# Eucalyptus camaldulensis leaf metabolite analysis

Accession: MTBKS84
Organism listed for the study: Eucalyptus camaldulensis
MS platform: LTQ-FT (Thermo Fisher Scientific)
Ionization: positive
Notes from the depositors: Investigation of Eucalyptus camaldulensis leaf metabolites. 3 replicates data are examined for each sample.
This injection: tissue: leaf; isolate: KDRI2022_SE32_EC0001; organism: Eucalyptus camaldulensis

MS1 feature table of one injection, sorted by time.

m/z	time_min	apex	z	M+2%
820.077	23.07	1.6e4	-	-
465.194	23.07	1.5e4	-	-
462.051	23.07	1.2e4	-	-
355.103	23.10	4.6e4	-	-
501.088	23.10	1.7e4	-	-
271.188	23.10	1.6e4	-	-
351.202	23.10	1.6e4	-	-
825.032	23.10	1.3e4	-	-
825.061	23.10	1.2e4	-	-
311.995	23.12	1.3e4	-	-
309.998	23.15	4.6e4	-	-
371.158	23.15	3.5e4	1	-
331.175	23.15	2.0e4	-	-
719.346	23.15	1.9e4	-	-
458.224	23.15	1.5e4	-	-
307.994	23.15	1.3e4	-	-
309.991	23.15	1.3e4	-	-
380.032	23.17	4.2e4	-	-
665.300	23.17	2.9e4	-	-
697.365	23.17	2.2e4	-	-
463.179	23.17	1.8e4	-	-
605.342	23.17	1.6e4	-	-
1101.697	23.17	1.5e4	1	-
643.318	23.17	1.4e4	-	-
465.195	23.17	1.3e4	-	-
312.164	23.17	1.2e4	-	-
312.159	23.17	1.2e4	-	-
366.203	23.17	1.1e4	-	-
1123.680	23.20	6.6e4	1	28
317.121	23.20	5.2e4	-	-
609.256	23.20	4.2e4	-	-
312.165	23.20	3.9e4	-	-
609.272	23.20	3.0e4	-	-
526.250	23.20	2.3e4	-	-
509.223	23.20	2.1e4	-	-
380.022	23.20	1.3e4	-	-
317.114	23.20	1.2e4	-	-
540.613	23.20	1.1e4	-	-
453.179	23.22	4.7e4	-	-
376.029	23.22	3.9e4	-	-
